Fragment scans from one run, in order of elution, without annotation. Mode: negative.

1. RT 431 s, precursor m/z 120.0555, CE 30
MINOR (5 to 20%): 108.6781 | DOMINANT (over 50%): 120.0555

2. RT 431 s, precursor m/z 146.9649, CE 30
DOMINANT (over 50%): 89.3660	97.6934	132.8599

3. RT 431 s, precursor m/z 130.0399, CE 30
MINOR (5 to 20%): 89.0132	114.0040 | DOMINANT (over 50%): 130.0399

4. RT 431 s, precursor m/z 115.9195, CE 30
MINOR (5 to 20%): 90.9003	99.9241 | MAJOR (20 to 50%): 89.0133 | DOMINANT (over 50%): 115.9196

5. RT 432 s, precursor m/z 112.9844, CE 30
DOMINANT (over 50%): 78.1452	82.6260	83.7266	101.1050

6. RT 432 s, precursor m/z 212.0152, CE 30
MINOR (5 to 20%): 134.0268	156.0115 | MAJOR (20 to 50%): 92.0493	136.0427	141.0004	146.0966 | DOMINANT (over 50%): 148.1122

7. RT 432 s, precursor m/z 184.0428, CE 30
TRACE (up to 5%): 94.9791	182.0269 | MINOR (5 to 20%): 76.9687	166.0321 | DOMINANT (over 50%): 184.0428

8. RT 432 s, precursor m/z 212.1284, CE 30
MINOR (5 to 20%): 134.0269	156.0114 | MAJOR (20 to 50%): 92.0493	136.0426	141.0003	146.0965 | DOMINANT (over 50%): 148.1122

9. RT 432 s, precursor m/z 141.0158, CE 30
DOMINANT (over 50%): 77.6996	82.1403	103.9222	106.2676	141.0193

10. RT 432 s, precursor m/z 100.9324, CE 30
DOMINANT (over 50%): 99.9246	100.9324

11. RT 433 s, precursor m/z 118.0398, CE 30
MAJOR (20 to 50%): 91.0285 | DOMINANT (over 50%): 118.0397

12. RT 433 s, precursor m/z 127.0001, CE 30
DOMINANT (over 50%): 71.4962	71.5366	80.5970	94.4955

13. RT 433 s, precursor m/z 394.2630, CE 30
MAJOR (20 to 50%): 72.0987	88.0335	109.7076	155.2755 | DOMINANT (over 50%): 217.5438

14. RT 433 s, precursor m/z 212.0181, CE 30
MAJOR (20 to 50%): 92.0493	136.0427	141.0003	146.0965	156.0116 | DOMINANT (over 50%): 148.1121

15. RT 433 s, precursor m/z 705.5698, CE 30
MINOR (5 to 20%): 207.9412	352.0888	383.1130	677.7646 | DOMINANT (over 50%): 627.5215	645.5339

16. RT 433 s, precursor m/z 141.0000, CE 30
DOMINANT (over 50%): 105.9027	109.1048

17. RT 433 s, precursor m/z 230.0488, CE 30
DOMINANT (over 50%): 131.3150	137.9546	156.2512	160.6046	172.3246	225.9510

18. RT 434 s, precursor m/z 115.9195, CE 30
MINOR (5 to 20%): 99.9245 | DOMINANT (over 50%): 89.0131	115.9196

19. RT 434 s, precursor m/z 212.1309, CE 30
MINOR (5 to 20%): 134.0271 | MAJOR (20 to 50%): 92.0494	136.0426	141.0004	146.0966	156.0114 | DOMINANT (over 50%): 148.1121

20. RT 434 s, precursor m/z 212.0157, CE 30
MINOR (5 to 20%): 134.0271 | MAJOR (20 to 50%): 92.0493	136.0427	141.0004	146.0965	156.0115 | DOMINANT (over 50%): 148.1122

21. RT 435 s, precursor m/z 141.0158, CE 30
DOMINANT (over 50%): 121.6637	141.0193

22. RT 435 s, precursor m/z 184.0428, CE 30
TRACE (up to 5%): 76.9687	94.9794	157.0513	164.0169	182.0274 | MINOR (5 to 20%): 166.0320 | DOMINANT (over 50%): 184.0429

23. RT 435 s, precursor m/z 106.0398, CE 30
TRACE (up to 5%): 72.6349	74.1946	74.9543	79.6179	90.0086	95.5499 | DOMINANT (over 50%): 106.0398

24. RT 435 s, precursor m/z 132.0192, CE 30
MAJOR (20 to 50%): 111.3078 | DOMINANT (over 50%): 77.0131	91.0293

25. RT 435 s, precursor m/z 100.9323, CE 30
TRACE (up to 5%): 98.0175 | DOMINANT (over 50%): 100.9324

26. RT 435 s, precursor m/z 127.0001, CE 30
DOMINANT (over 50%): 81.2926	88.7687	107.5926	112.4591

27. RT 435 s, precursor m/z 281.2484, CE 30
TRACE (up to 5%): 116.9712 | DOMINANT (over 50%): 281.2487

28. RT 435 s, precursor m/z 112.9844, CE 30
DOMINANT (over 50%): 78.0289	88.6611

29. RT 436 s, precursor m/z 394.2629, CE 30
MAJOR (20 to 50%): 72.0826	81.5014	190.3543 | DOMINANT (over 50%): 217.8886

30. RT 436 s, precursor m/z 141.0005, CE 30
DOMINANT (over 50%): 124.9811

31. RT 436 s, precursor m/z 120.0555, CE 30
TRACE (up to 5%): 97.5283 | MINOR (5 to 20%): 95.8571 | DOMINANT (over 50%): 120.0554

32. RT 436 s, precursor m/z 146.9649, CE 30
DOMINANT (over 50%): 70.2490	113.8119

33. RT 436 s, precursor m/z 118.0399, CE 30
MINOR (5 to 20%): 82.9064	84.1027	100.9247	105.9861 | DOMINANT (over 50%): 91.0289	118.0401

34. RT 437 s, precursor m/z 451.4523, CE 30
TRACE (up to 5%): 112.8599 | DOMINANT (over 50%): 451.4523

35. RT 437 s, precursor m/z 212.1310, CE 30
MINOR (5 to 20%): 134.0271 | MAJOR (20 to 50%): 92.0493	136.0426	141.0004	146.0964	156.0114 | DOMINANT (over 50%): 148.1122

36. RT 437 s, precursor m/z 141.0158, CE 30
DOMINANT (over 50%): 71.6157	95.1639

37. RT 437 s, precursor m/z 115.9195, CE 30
MINOR (5 to 20%): 71.0328	77.0386 | MAJOR (20 to 50%): 89.0133	99.9247 | DOMINANT (over 50%): 115.9195

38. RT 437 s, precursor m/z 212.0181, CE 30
MINOR (5 to 20%): 134.0267	156.0116 | MAJOR (20 to 50%): 92.0492	136.0426	141.0004	146.0965 | DOMINANT (over 50%): 148.1121

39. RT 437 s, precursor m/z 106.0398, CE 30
TRACE (up to 5%): 78.9434	82.8865	90.0083	97.0666 | DOMINANT (over 50%): 106.0399

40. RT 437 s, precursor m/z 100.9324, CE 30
TRACE (up to 5%): 96.0595 | DOMINANT (over 50%): 100.9324

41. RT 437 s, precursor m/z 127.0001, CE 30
DOMINANT (over 50%): 87.0471	87.9613	88.9368	96.0616	96.9960	101.9802	116.1240	124.9533

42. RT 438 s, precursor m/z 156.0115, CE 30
TRACE (up to 5%): 79.9801	129.0448 | MAJOR (20 to 50%): 92.0493 | DOMINANT (over 50%): 156.0115

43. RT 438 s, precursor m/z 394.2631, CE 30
DOMINANT (over 50%): 70.8551	98.1515	236.2109	268.6055	304.2250	304.2576

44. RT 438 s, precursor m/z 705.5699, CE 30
MINOR (5 to 20%): 205.2080	381.7799	639.6468 | DOMINANT (over 50%): 627.5216	645.5321

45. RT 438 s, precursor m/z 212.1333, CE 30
MINOR (5 to 20%): 212.1369 | MAJOR (20 to 50%): 92.0493	136.0428	141.0005	146.0965	156.0115 | DOMINANT (over 50%): 148.1122

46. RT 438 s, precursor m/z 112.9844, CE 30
DOMINANT (over 50%): 74.0013	74.8924	77.0763	83.9648	88.0615	94.8759	100.0997	103.0889	105.0194	105.9991	107.9185	109.0553	112.9844

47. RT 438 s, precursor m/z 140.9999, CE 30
DOMINANT (over 50%): 78.6752	84.1200	84.3630	85.2556	134.2741

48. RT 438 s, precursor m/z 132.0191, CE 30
MINOR (5 to 20%): 78.1698	105.2450 | MAJOR (20 to 50%): 79.7005 | DOMINANT (over 50%): 77.0134	91.0290

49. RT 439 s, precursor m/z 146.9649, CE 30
DOMINANT (over 50%): 86.9431	107.2570	109.0273	113.6959

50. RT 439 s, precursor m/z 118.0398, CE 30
MAJOR (20 to 50%): 91.0291	100.9249 | DOMINANT (over 50%): 118.0403

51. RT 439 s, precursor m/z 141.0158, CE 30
DOMINANT (over 50%): 85.0298	93.9860	94.9946	95.9982	108.0788	110.0095	111.0166	117.8945	123.8392	127.0466	128.9571	130.9446	134.1301	134.9041

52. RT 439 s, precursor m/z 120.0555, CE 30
MINOR (5 to 20%): 120.0189 | DOMINANT (over 50%): 120.0556

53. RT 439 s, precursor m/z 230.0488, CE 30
DOMINANT (over 50%): 77.7006	85.4006	120.3387	188.4839	195.3987	220.6801

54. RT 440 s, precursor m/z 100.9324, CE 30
DOMINANT (over 50%): 99.9246	100.9324

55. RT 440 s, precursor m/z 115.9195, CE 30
MINOR (5 to 20%): 99.9247 | MAJOR (20 to 50%): 89.0133 | DOMINANT (over 50%): 115.9194

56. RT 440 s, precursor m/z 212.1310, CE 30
MINOR (5 to 20%): 156.0116 | MAJOR (20 to 50%): 92.0493	136.0427	141.0005	146.0965 | DOMINANT (over 50%): 148.1121

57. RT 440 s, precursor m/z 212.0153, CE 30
MINOR (5 to 20%): 134.0269	212.0120 | MAJOR (20 to 50%): 92.0493	136.0428	141.0005	146.0965	156.0116 | DOMINANT (over 50%): 148.1122

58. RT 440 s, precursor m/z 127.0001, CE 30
DOMINANT (over 50%): 82.9538	87.1672	103.7416

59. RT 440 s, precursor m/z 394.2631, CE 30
DOMINANT (over 50%): 109.9878	262.7845	291.0401	298.7682	304.2578

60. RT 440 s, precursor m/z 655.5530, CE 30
DOMINANT (over 50%): 115.9195	126.9860	180.1425	220.1794	347.3982	474.1771

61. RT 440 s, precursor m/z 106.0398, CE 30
TRACE (up to 5%): 75.0191	96.8535	101.6768 | DOMINANT (over 50%): 106.0399

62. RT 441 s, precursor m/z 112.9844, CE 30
DOMINANT (over 50%): 94.7662

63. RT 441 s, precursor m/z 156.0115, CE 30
TRACE (up to 5%): 78.9724	79.9796	116.1170	129.0448 | MAJOR (20 to 50%): 92.0493 | DOMINANT (over 50%): 156.0115

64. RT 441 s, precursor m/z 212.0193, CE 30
MINOR (5 to 20%): 134.0270	136.0428 | MAJOR (20 to 50%): 92.0493	141.0004	146.0966	156.0116 | DOMINANT (over 50%): 148.1122

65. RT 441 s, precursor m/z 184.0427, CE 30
TRACE (up to 5%): 76.9687	88.0777	94.9792	157.0511	182.0268 | MINOR (5 to 20%): 166.0323 | DOMINANT (over 50%): 184.0428

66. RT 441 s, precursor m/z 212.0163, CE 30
MINOR (5 to 20%): 134.0266 | MAJOR (20 to 50%): 92.0493	136.0427	141.0006	146.0965	156.0114 | DOMINANT (over 50%): 148.1121

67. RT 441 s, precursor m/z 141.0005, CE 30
DOMINANT (over 50%): 97.8818	103.9299	114.0087

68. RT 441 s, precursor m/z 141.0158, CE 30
MINOR (5 to 20%): 85.2243 | DOMINANT (over 50%): 141.0191

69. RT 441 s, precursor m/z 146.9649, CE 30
DOMINANT (over 50%): 80.0475	83.0799	97.0789	103.8796	103.9509	115.0761	123.0534	124.0710	126.0385	134.9671

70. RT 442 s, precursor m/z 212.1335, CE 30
MINOR (5 to 20%): 136.0428	156.0114 | MAJOR (20 to 50%): 92.0494	141.0004	146.0964 | DOMINANT (over 50%): 148.1122

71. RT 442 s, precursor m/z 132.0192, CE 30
MINOR (5 to 20%): 89.4671	93.6004 | MAJOR (20 to 50%): 83.6423	91.0289 | DOMINANT (over 50%): 77.0132

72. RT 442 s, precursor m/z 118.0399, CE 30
DOMINANT (over 50%): 91.0286	100.9248	118.0398

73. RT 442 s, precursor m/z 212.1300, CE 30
MINOR (5 to 20%): 134.0269 | MAJOR (20 to 50%): 92.0493	136.0426	141.0004	146.0966	156.0117 | DOMINANT (over 50%): 148.1122

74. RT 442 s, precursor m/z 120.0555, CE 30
MINOR (5 to 20%): 115.1200	117.9703 | DOMINANT (over 50%): 120.0557

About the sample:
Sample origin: Homo sapiens
Acquired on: Thermo Q Exactive HF hybrid Orbitrap
Mass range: lowmz
Method: reversed phase C18, negative mode
Genotype: HADHA knockout
Time: 6 days
Material: iPSC-derived cardiomyocytes
Treatment: fatty acid supplementation
Project: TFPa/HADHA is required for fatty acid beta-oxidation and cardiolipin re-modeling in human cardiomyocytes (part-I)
